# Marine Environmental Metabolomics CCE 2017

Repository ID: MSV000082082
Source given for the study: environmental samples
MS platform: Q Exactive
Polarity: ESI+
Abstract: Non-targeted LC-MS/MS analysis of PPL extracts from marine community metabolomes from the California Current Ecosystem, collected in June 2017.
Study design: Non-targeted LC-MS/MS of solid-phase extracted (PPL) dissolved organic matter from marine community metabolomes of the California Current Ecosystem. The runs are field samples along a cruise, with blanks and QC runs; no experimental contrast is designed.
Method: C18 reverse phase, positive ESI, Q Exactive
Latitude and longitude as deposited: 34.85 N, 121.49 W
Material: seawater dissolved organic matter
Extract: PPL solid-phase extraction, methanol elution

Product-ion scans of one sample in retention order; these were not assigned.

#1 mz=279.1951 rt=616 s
279.1961 161
261.1845 66
247.1694 999
247.1324 67
229.1590 284
223.0754 65
219.1746 893
219.1421 101
211.1485 58
205.1221 73
201.1637 181
201.1276 66
191.1060 77
189.1276 100
187.1485 72
187.1121 115
177.0916 52
173.1323 64
173.0961 104
163.1120 74
159.1170 240
149.0961 80
149.0233 112
145.1012 186
135.1169 52
135.0808 62
133.1014 62
131.0854 94
121.1011 65
119.0856 99
109.1013 92
107.0858 65
105.0699 84
95.0856 95
93.0699 62
81.0701 67

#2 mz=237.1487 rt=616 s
237.1462 366
219.1743 127
219.1385 999
219.1040 29
205.1223 94
195.1171 29
191.1792 85
191.1434 39
191.1080 30
181.0861 34
177.1277 137
177.0917 40
172.9774 90
163.1484 29
163.1125 156
159.1172 132
149.9611 30
149.1329 41
149.0965 86
145.1012 95
137.0597 29
135.1168 132
135.0806 101
123.1170 50
123.0808 31
121.1010 170
119.0856 45
109.1013 47
109.0649 34
107.0858 103
105.0702 52
95.0855 162
93.0700 103
91.0545 33
81.0701 44
79.0548 31

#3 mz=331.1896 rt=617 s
331.1890 999
313.2157 83
313.1793 136
299.2007 86
299.1639 196
285.1846 116
281.1545 107
271.1697 160
257.1547 134
253.1592 88
239.1434 92
225.1644 75
225.1284 76
211.1490 76
197.1329 108
183.1172 118
171.1175 105
161.0966 98
159.1172 108
157.1015 112
149.0964 85
147.1172 102
147.0808 76
145.1017 80
133.1013 114
131.0857 116
129.0546 77
121.1014 90
119.0856 81
107.0858 88
105.0699 80
101.0601 81
95.0855 147
95.0493 85
93.0700 106
81.0702 121

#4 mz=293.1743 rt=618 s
293.1744 173
275.2020 195
261.1855 47
261.1485 153
233.1540 132
229.1221 88
219.1383 999
201.1276 122
191.1074 50
187.1482 95
187.1124 90
183.1173 49
177.0915 124
173.1332 104
173.0969 49
161.0963 50
159.1177 172
149.0233 113
147.1169 85
147.0803 88
145.1016 150
135.0805 93
133.1014 143
131.0858 98
123.1170 93
121.1014 109
119.0857 127
109.1013 153
109.0648 48
107.0855 158
105.0701 111
95.0856 107
93.0701 117
91.0543 50
85.0650 51
81.0702 131

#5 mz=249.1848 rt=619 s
249.1850 999
231.1739 23
231.1386 59
217.1219 24
203.1803 32
203.1437 30
193.1225 549
189.1638 73
189.1282 117
189.0914 31
179.1063 22
175.1487 55
175.1120 112
173.1325 21
171.1166 57
165.0914 24
161.1328 78
161.0962 67
159.1172 21
157.1016 28
149.0964 21
147.1172 26
147.0804 30
145.1016 25
143.0859 29
137.0600 79
135.1168 52
133.1014 94
121.1010 34
119.0858 112
109.1011 50
107.0855 28
105.0699 80
95.0856 69
93.0701 30
81.0701 30

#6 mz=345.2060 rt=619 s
345.2062 999
327.1967 126
313.1801 280
299.2018 120
295.1701 101
285.1855 150
285.1497 93
271.1711 117
267.1747 74
253.1598 110
241.1238 102
225.1645 69
213.1283 88
211.1126 91
197.1335 68
183.1181 80
173.1335 74
171.1164 118
169.1024 81
161.0968 74
159.1171 73
157.1021 92
147.1173 70
145.1022 105
143.0864 79
133.1017 96
123.0812 69
121.1012 116
119.0863 90
109.1017 82
109.0653 82
107.0861 104
105.0704 72
95.0861 80
93.0703 90
81.0704 89

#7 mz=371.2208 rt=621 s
371.2212 999
353.2115 72
353.1737 30
339.1949 123
321.1837 30
311.2000 33
311.1631 40
281.1893 31
251.1431 63
243.1030 96
237.1270 30
225.1276 30
221.1338 30
209.1325 40
197.1338 38
195.1180 32
177.0914 36
173.1328 36
169.1006 35
161.0962 62
159.1169 77
157.1015 35
145.1014 79
143.0858 67
133.1013 96
131.0858 85
123.0805 72
121.1013 69
119.0859 77
109.1013 82
109.0649 37
107.0856 80
105.0701 91
95.0858 83
93.0700 68
81.0701 91

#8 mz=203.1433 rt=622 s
203.1434 999
185.1328 331
170.1093 130
161.1328 26
161.0964 12
159.1172 14
157.1015 61
156.0937 8
155.0854 9
145.1014 9
143.0857 12
133.1012 9
119.0858 27

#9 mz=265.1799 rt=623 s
265.1811 42
247.1702 21
233.1540 999
215.1436 92
205.1595 51
191.1064 55
189.1642 75
187.1480 83
187.1117 21
177.0914 98
173.1326 40
165.0913 50
163.0752 52
159.1174 42
153.0916 35
151.1125 25
151.0756 107
149.0600 27
147.1169 57
145.1012 54
135.1172 33
135.0806 35
133.1012 70
131.0853 47
123.1170 145
123.0807 33
121.1013 52
121.0647 28
119.0856 65
109.1014 389
107.0857 46
105.0701 71
95.0857 110
93.0701 27
91.0544 25
81.0701 68

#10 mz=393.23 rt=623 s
361.1995 595
357.2034 899
343.1920 312
283.1694 349
280.1399 290
269.1544 317
239.1425 285
225.1274 353
209.1331 322
189.1287 296
185.1327 334
183.1185 288
173.1332 380
173.0958 320
171.1172 673
169.1019 379
159.1172 988
157.1015 293
147.1172 719
145.1014 677
143.0862 575
135.0804 572
133.1017 999
131.0861 591
129.0698 285
123.1171 660
121.1014 743
119.0860 913
109.1014 834
109.0651 661
107.0857 882
105.0701 616
95.0857 824
95.0494 334
93.0702 598
81.0702 736

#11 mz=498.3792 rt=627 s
498.3817 166
480.3669 40
342.2252 59
324.2166 116
311.2578 64
296.2576 56
279.2314 245
251.2367 44
202.1440 190
188.1287 39
183.1378 266
173.1336 53
172.1337 311
170.1178 999
159.1171 39
158.1176 207
153.0912 63
142.1589 144
141.1276 187
140.1072 371
135.0803 111
125.0964 131
124.1124 47
123.1167 53
123.0805 46
121.1012 125
121.0648 38
109.1012 64
107.0856 175
105.0703 36
102.0552 355
97.1015 36
95.0856 135
93.0702 54
81.0702 165
79.0546 109

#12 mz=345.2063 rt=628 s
345.2058 999
327.2326 74
327.1950 155
313.2157 58
313.1792 216
299.2004 85
295.1698 96
285.1849 158
271.1699 103
267.1748 292
253.1591 102
249.1640 77
239.1793 72
225.1638 43
225.1278 86
211.1123 75
197.1328 157
183.1168 121
173.1327 79
171.1173 99
169.1021 85
159.1173 84
157.1016 71
149.0963 75
147.1174 75
145.1015 117
135.0805 42
133.1016 104
121.1013 110
119.0858 87
109.1015 81
107.0855 86
105.0703 77
95.0856 90
93.0703 105
81.0701 75

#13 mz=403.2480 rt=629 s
403.2477 250
385.2380 157
229.1590 63
213.1120 110
199.1487 56
195.1017 182
177.0914 141
169.0864 396
167.1070 50
161.1328 473
159.1170 75
159.0809 52
151.0758 191
149.0963 174
147.0802 51
145.1017 56
137.0963 205
135.0806 98
133.1014 999
131.0857 126
125.0599 65
123.0806 101
121.1013 87
119.0858 220
117.0701 62
109.1014 147
109.0650 74
107.0857 161
107.0491 51
105.0700 213
95.0857 689
95.0493 70
93.0700 102
91.0543 112
81.0700 61
79.0545 105

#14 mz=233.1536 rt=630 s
233.1541 994
217.1590 24
215.1439 31
187.1482 25
177.0915 28
173.1329 21
173.0965 25
159.1170 22
151.1120 43
145.1013 21
123.1171 49
119.0854 24
111.0442 49
109.1014 24
109.0286 999

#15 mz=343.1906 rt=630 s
343.1891 341
325.2163 46
311.1951 34
311.1640 999
283.1693 74
269.1539 63
265.1585 46
241.1605 24
241.1227 853
237.1279 59
223.1483 34
213.1272 23
209.1330 56
173.1336 43
173.0963 41
171.1167 22
163.0756 122
159.1172 53
157.1017 52
147.1172 45
147.0811 23
145.1012 53
135.0805 43
133.1015 59
129.0548 925
121.1014 42
119.0858 64
109.1009 39
109.0651 48
107.0856 71
105.0700 45
105.0336 115
101.0600 134
95.0856 62
93.0701 45
81.0701 87

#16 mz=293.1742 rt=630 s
275.2012 126
275.1670 52
261.2103 53
261.1850 999
261.1492 122
236.0944 63
233.1905 188
233.1542 108
219.1384 885
215.1799 614
205.1233 122
201.1274 67
191.1069 49
187.1477 54
177.0912 73
173.1324 272
173.0963 120
159.1172 536
149.0964 73
149.0595 115
147.1173 169
145.1015 319
135.1171 50
135.0807 49
133.1013 132
131.0862 70
121.1015 205
119.0857 142
109.1014 201
107.0856 159
105.0701 161
95.0856 167
93.0700 52
91.0543 50
85.0650 182
81.0702 66

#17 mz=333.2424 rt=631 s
333.2441 110
315.2315 265
297.2201 161
287.2368 67
273.1851 69
241.1580 71
213.1642 95
213.1283 85
203.1435 68
201.1277 113
199.1488 79
195.1171 90
185.1324 208
183.1172 133
177.1280 68
173.1326 123
171.1171 226
161.1328 111
159.1172 477
157.1015 171
147.1172 76
145.1015 130
143.0859 135
133.1015 117
131.0858 98
122.9789 65
121.1017 80
119.0857 146
109.1015 72
107.0855 111
105.0700 134
95.0856 116
93.0702 75
85.1014 999
83.0858 98
81.0702 117

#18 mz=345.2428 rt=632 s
345.2432 630
327.2325 336
313.1795 227
309.2198 153
285.1843 245
281.1546 93
253.1597 102
239.1433 132
225.1645 100
211.1483 145
201.1277 298
197.1332 102
185.1329 194
183.1172 220
177.1273 126
173.1326 347
171.1168 275
169.1010 120
161.1327 134
159.1171 601
157.1014 212
147.1174 137
145.1012 200
143.0859 229
133.1012 154
131.0857 180
125.0960 160
121.1014 101
119.0856 184
109.1014 266
107.0857 179
105.0701 213
97.1014 999
95.0857 259
93.0701 190
81.0700 212

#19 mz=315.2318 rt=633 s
315.2325 999
297.2220 422
297.1843 349
283.1687 320
255.1748 501
241.1590 260
237.1641 250
227.1443 200
223.1496 241
213.1280 269
209.1331 204
201.1278 284
199.1122 316
195.1170 348
187.1123 256
185.1329 486
183.1167 372
173.1332 403
171.1173 569
161.1327 226
159.1172 787
157.1016 458
147.1170 245
145.1014 338
143.0856 590
133.1009 373
131.0854 396
121.1014 321
119.0859 451
109.1015 294
107.0860 329
105.0701 351
95.0857 403
93.0702 278
85.1016 775
81.0703 273

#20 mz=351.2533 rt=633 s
333.2434 235
315.2330 267
301.2163 92
297.2215 212
231.1378 87
213.1280 93
203.1440 177
195.1172 177
189.1277 218
185.1329 302
183.1180 213
177.1275 90
175.1122 176
173.1325 185
173.0966 88
171.1175 270
161.1330 192
159.1173 999
157.1015 315
149.0959 90
147.1171 229
145.1016 229
143.0857 180
133.1016 261
131.0858 213
123.0806 111
121.1014 288
119.0857 395
109.1017 238
109.0652 104
107.0858 194
105.0700 212
95.0858 206
93.0701 236
85.1014 916
81.0704 207

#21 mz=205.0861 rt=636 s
154.9904 94
149.0965 20
149.0237 999
145.1012 29
135.0806 24
131.9745 304
121.1014 30
121.0286 39
113.9639 539
107.0858 22
95.0856 23
90.9479 26

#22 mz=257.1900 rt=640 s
257.1902 495
239.1798 78
229.1953 76
215.1799 268
201.1276 151
199.1483 62
197.1326 48
187.1483 120
187.1123 49
185.1327 44
184.1246 33
183.1171 100
173.1328 999
173.0975 61
171.1171 183
162.1406 107
161.1328 352
159.1171 165
157.1015 92
156.0937 30
147.1171 77
145.1014 348
137.0963 46
135.1170 491
133.1014 271
131.0858 541
125.0963 59
123.0806 235
121.1014 79
119.0857 116
109.1013 41
107.0857 135
105.0700 162
95.0857 181
93.0700 60
81.0701 30

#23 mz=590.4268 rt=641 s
590.4202 38
573.4008 164
513.7365 29
511.8622 28
447.2606 103
335.2590 114
316.7582 36
291.2319 362
247.2060 294
241.1250 27
209.1174 34
193.1227 33
177.1133 207
165.0914 194
163.1113 75
149.0963 170
147.0807 133
145.1023 43
135.0807 115
133.0862 763
131.0709 49
121.0648 307
109.1009 45
107.0859 28
97.0651 35
95.0861 42
91.0544 49
89.0599 999
87.0442 151
85.1015 139

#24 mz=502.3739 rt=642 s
485.3476 322
448.3499 23
447.3483 87
359.2077 563
335.2581 54
315.1794 21
291.2316 448
271.1551 76
247.2059 241
209.1177 182
191.1069 23
177.1127 170
167.1068 60
165.0914 430
163.1120 66
149.0964 102
147.0807 131
135.0808 68
133.0862 702
121.1011 23
121.0650 553
119.0855 24
111.0807 23
95.0858 33
93.0702 98
91.0544 30
89.0599 999
87.0443 80
85.1014 247

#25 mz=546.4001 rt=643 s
529.3762 182
528.3392 47
452.1454 49
447.3462 79
403.2331 244
335.2587 51
291.2322 386
247.2060 203
209.1174 80
190.0704 338
177.1272 57
177.1124 229
175.1123 47
165.0913 310
163.1118 60
159.1176 49
149.0965 203
147.0806 90
144.0657 570
143.0856 52
135.0805 101
134.0812 313
133.0860 759
130.0502 247
121.1013 93
121.0647 598
119.0851 59
119.0494 50
116.0707 84
109.1012 76
107.0855 56
107.0494 48
93.0700 73
89.0599 999
87.0440 67
85.1014 220

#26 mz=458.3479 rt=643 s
447.3463 41
441.3209 282
441.2646 28
426.2280 78
315.1801 999
291.2325 220
247.2058 162
227.1271 39
222.0405 43
209.1171 217
177.1130 127
173.1326 32
165.0912 473
163.1116 27
161.0970 26
149.1325 26
149.0968 32
147.1168 26
147.0808 123
145.1013 35
135.0804 45
133.0860 714
131.0864 27
121.1016 72
121.0649 679
119.0855 44
109.1013 82
107.0857 77
97.1017 32
95.0859 30
93.0700 131
91.0544 28
89.0598 868
87.0442 26
85.1014 241
81.0701 78

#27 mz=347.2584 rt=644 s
347.2584 315
329.2473 471
311.2363 358
241.1585 142
223.1486 165
213.1639 188
213.1287 135
203.1431 118
201.1276 218
197.1323 135
195.1168 179
185.1325 387
183.1172 273
177.1279 165
173.1326 344
171.1170 418
161.1327 215
161.0962 119
159.1171 999
157.1013 321
147.1167 139
145.1013 271
143.0858 331
133.1012 185
131.0855 206
121.1013 141
119.0857 273
109.1014 225
107.0856 193
105.0700 291
99.1170 146
97.1013 231
95.0857 196
93.0702 210
85.1014 157
81.0701 180

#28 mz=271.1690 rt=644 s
271.1691 999
257.2122 54
253.1575 53
229.1593 70
215.1435 117
215.1071 58
213.1273 52
211.1487 83
197.0970 25
189.1267 22
187.1485 60
187.1123 24
185.1326 24
183.1167 31
175.1118 24
173.1330 69
171.1168 25
163.0753 24
159.1172 64
151.0758 29
149.0601 191
147.1168 24
145.1013 31
133.1013 82
125.0598 114
123.1168 56
121.1014 59
119.0856 55
109.1013 53
109.0646 24
107.0854 30
97.1013 22
95.0856 77
93.0701 24
85.0287 67
81.0701 50

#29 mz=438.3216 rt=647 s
438.3221 452
420.3111 999
402.3018 405
379.2844 214
378.3002 302
361.2744 237
360.2886 134
343.2638 364
325.2528 133
318.2798 333
283.2413 294
203.1434 92
199.1482 166
185.1326 106
175.1481 109
161.1324 265
159.1171 101
158.0814 132
153.1277 185
149.1328 109
149.0966 133
147.1170 127
145.1016 143
135.1169 262
133.1015 163
131.0858 100
121.1013 262
119.0855 133
109.1012 209
107.0856 239
105.0705 122
100.0759 90
97.1013 91
95.0856 254
93.0702 168
81.0701 189

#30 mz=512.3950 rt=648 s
512.3943 126
480.3688 34
370.2597 58
338.2327 42
328.2844 33
312.2529 128
311.2575 136
310.2742 37
280.2272 136
279.2317 357
261.2213 49
203.1278 116
202.1440 294
186.1491 428
170.1178 999
169.1224 77
154.1228 168
153.1276 70
153.0913 91
152.1072 35
142.1231 43
135.1170 57
135.0806 104
128.1435 695
127.1119 61
125.0962 145
124.1123 38
123.1168 34
109.1014 96
107.0857 116
97.1013 72
95.0856 77
93.0700 40
83.0857 40
81.0701 74
79.0544 31
